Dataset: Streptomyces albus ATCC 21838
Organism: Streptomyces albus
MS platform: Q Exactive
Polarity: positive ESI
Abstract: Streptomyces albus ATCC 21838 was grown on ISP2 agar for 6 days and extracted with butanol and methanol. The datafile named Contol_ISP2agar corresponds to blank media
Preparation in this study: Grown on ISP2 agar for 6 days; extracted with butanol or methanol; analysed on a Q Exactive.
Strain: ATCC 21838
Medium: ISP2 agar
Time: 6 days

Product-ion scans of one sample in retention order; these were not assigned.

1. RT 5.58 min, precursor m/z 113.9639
(90.9482 100)
(113.9639 69)
(91.0014 15)
(96.0811 9)
(108.9586 7)

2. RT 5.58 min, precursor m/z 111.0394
(88.0047 100)
(97.0099 31)
(87.0045 9)
(93.0704 2)

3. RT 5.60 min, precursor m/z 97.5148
(86.0069 100)
(88.9529 11)
(90.9483 6)

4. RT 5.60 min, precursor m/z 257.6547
(140.0681 100)
(218.1903 12)
(85.1017 7)
(103.0762 3)
(123.1164 3)
(129.0084 3)

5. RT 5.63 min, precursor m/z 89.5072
(87.0045 100)

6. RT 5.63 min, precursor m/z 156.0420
(156.0421 100)
(113.9639 12)
(114.9660 11)
(130.0626 10)
(112.0526 3)
(110.1051 2)
(83.8662 2)

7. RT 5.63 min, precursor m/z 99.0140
(87.0045 100)
(88.0047 36)
(81.0704 27)
(90.9481 13)
(97.0100 12)
(96.0098 4)

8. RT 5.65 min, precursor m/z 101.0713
(83.0497 100)
(89.0024 48)
(101.0713 34)
(90.0012 19)
(98.0076 14)
(84.0896 7)

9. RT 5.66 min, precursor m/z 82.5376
(80.0347 100)
(80.1313 20)

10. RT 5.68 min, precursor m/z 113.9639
(90.9481 100)
(113.9639 66)
(91.0015 23)
(96.0811 11)
(81.9964 8)
(108.9582 3)
(91.0578 3)
(100.0066 2)

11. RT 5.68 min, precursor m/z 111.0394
(88.0047 100)
(97.0099 32)
(87.0045 9)
(93.0705 2)

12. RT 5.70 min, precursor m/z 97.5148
(86.0069 100)
(90.9483 11)
(88.9529 10)
(95.0124 5)

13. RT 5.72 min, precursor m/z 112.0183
(89.0024 100)
(98.0076 35)
(88.9529 9)
(88.0048 5)

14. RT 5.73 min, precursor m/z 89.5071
(87.0045 100)
(87.5056 2)

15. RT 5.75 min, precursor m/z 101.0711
(83.0496 100)
(89.0024 50)
(101.0713 42)
(84.0894 18)
(90.0010 14)
(98.0075 8)

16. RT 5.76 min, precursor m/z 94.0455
(82.0143 100)
(80.0350 27)
(91.0014 11)
(94.0416 4)
(92.0000 4)

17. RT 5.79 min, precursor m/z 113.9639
(90.9481 100)
(113.9639 69)
(91.0013 15)
(96.0813 13)
(108.9585 9)
(81.9962 3)
(86.0603 3)
(97.0651 3)

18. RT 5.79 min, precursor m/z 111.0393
(88.0047 100)
(97.0099 34)
(87.0045 11)

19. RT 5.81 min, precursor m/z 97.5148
(86.0069 100)
(88.9529 7)
(95.0124 5)

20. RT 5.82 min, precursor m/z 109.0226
(86.0069 100)
(81.0704 18)
(95.0121 6)
(88.9528 3)
(81.0340 2)

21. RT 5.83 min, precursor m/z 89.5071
(87.0046 100)
(87.5058 3)

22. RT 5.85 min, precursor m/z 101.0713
(83.0497 100)
(89.0024 39)
(101.0714 38)
(90.0013 19)
(98.0077 8)
(84.0896 5)

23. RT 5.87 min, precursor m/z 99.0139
(87.0046 100)
(88.0048 43)
(81.0705 28)
(90.9481 12)
(97.0098 11)
(96.0096 5)

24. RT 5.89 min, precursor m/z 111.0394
(88.0047 100)
(97.0099 30)
(87.0046 9)
(93.0702 2)

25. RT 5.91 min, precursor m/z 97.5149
(86.0070 100)
(90.9482 14)

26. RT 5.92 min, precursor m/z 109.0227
(86.0069 100)
(81.0705 16)
(95.0123 3)
(88.9529 2)

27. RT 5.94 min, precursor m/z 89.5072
(87.0046 100)
(87.5061 3)

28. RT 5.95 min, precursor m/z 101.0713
(83.0497 100)
(89.0024 47)
(101.0714 37)
(98.0078 22)
(90.0012 17)
(99.0064 14)
(84.0894 6)

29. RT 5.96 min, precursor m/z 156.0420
(156.0419 100)
(113.9641 13)
(130.0628 10)
(114.9660 5)
(112.0527 3)
(147.8236 2)
(115.8438 2)

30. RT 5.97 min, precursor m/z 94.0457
(82.0143 100)
(80.0350 32)
(91.0012 5)
(82.9947 3)

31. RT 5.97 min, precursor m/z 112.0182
(89.0025 100)
(98.0077 34)
(88.9530 7)
(88.0046 6)

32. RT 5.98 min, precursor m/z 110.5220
(87.0046 100)
(88.0047 34)
(97.0099 11)
(96.0098 5)
(90.9481 4)

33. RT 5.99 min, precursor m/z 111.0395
(88.0048 100)
(97.0100 29)
(87.0046 8)

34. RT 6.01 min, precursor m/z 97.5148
(86.0069 100)
(88.9527 7)
(90.9481 5)

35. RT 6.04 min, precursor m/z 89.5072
(87.0046 100)

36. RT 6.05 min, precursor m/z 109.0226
(86.0070 100)
(81.0706 11)
(88.9528 4)

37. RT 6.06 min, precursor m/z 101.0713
(83.0497 100)
(89.0025 57)
(101.0714 48)
(98.0076 16)
(90.0010 9)
(84.0891 6)
(91.9731 3)

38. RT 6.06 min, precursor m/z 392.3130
(149.0233 100)
(150.0267 48)
(392.3133 20)
(167.0336 6)
(236.1621 5)
(250.1777 5)
(264.1925 3)
(168.0370 3)

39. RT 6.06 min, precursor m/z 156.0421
(156.0421 100)
(113.9639 21)
(114.9660 14)
(130.0631 10)
(112.0526 3)
(90.9480 3)
(84.9602 2)
(118.0692 2)

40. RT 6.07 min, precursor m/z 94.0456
(82.0143 100)
(80.0349 35)
(83.0150 5)
(91.9705 3)
(85.8679 2)

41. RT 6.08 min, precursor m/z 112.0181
(89.0024 100)
(98.0076 35)
(88.9526 6)
(88.0048 6)

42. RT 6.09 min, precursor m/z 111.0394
(88.0047 100)
(97.0099 41)
(87.0046 9)

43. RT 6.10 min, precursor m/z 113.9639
(90.9482 100)
(113.9639 65)
(91.0015 8)
(96.0813 7)
(108.9585 5)
(81.9964 3)
(91.0577 2)

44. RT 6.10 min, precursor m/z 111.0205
(88.0047 100)
(97.0099 35)
(87.0045 11)

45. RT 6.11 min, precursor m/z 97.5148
(86.0070 100)
(95.0122 8)
(88.9530 7)
(83.8877 4)
(84.9832 3)

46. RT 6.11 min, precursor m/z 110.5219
(87.0046 100)
(88.0047 37)
(97.0099 9)
(90.9482 4)
(96.0097 4)

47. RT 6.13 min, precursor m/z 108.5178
(86.0069 100)
(85.0073 18)
(81.0704 15)
(88.9529 5)
(95.0122 4)
(80.0500 4)
(80.0581 4)

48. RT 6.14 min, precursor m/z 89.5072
(87.0045 100)
(87.5061 3)

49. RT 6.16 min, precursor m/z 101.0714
(83.0497 100)
(89.0025 70)
(101.0714 65)
(98.0075 22)
(90.0014 17)
(84.0894 8)
(83.0861 4)

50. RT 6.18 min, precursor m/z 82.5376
(80.0350 100)

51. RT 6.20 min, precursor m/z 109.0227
(86.0069 100)
(81.0704 16)
(88.9528 2)

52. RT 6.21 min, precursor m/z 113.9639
(90.9481 100)
(113.9640 82)
(91.0014 16)
(96.0811 10)
(81.9965 3)
(93.8685 2)

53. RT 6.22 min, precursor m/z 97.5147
(86.0070 100)
(90.9483 6)
(88.9529 6)
(95.0121 5)

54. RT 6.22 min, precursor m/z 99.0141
(87.0046 100)
(88.0047 48)
(81.0704 30)
(97.0099 17)
(90.9482 15)
(96.0098 5)

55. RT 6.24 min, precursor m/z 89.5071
(87.0046 100)
(87.5058 3)

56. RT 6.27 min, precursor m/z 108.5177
(86.0069 100)
(85.0073 16)
(81.0704 10)
(95.0122 3)
(88.9528 3)
(88.0046 2)

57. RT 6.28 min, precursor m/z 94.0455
(82.0143 100)
(80.0350 23)
(94.0415 2)

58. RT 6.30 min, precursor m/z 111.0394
(88.0047 100)
(97.0099 30)
(87.0046 8)

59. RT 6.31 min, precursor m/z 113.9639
(90.9481 100)
(113.9639 61)
(91.0014 21)
(108.9584 8)
(91.0579 7)
(81.9963 6)
(96.0812 6)
(97.0653 3)
(86.0607 2)

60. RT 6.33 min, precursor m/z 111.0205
(88.0047 100)
(97.0099 29)
(87.0045 8)

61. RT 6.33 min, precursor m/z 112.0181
(89.0024 100)
(98.0077 31)
(88.0047 7)
(88.9531 4)

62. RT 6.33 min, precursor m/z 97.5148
(86.0068 100)
(88.9528 7)
(90.9486 6)

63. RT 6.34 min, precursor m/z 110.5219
(87.0045 100)
(88.0047 39)
(97.0099 10)
(90.9481 5)
(96.0097 4)

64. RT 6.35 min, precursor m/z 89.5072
(87.0045 100)
(87.5057 3)

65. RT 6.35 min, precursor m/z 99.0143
(87.0046 100)
(88.0048 51)
(81.0704 30)
(97.0099 16)
(90.9481 13)
(96.0097 5)

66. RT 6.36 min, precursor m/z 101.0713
(83.0497 100)
(89.0024 59)
(101.0714 50)
(90.0012 23)
(98.0076 17)
(84.0894 6)
(99.0064 4)
(83.0867 3)

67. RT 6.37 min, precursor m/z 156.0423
(156.0420 100)
(113.9643 19)
(114.9655 11)
(130.0633 10)
(132.9773 4)
(131.9743 3)
(117.0094 2)
(80.9162 2)

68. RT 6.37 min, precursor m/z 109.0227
(86.0069 100)
(81.0704 13)
(95.0120 6)
(88.9530 2)

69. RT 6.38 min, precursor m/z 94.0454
(82.0143 100)
(80.0349 30)
(83.0150 4)
(94.0417 3)

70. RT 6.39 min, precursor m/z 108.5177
(86.0070 100)
(81.0705 19)
(85.0074 14)
(88.9527 10)
(88.0049 3)

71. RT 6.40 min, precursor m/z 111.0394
(88.0047 100)
(97.0099 30)
(87.0046 5)

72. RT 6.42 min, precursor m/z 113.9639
(90.9482 100)
(113.9639 63)
(91.0014 8)
(96.0811 7)
(108.9584 3)
(91.0579 2)

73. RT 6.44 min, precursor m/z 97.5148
(86.0070 100)
(90.9482 8)
(88.9529 6)

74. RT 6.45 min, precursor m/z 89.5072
(87.0045 100)
(87.5058 3)
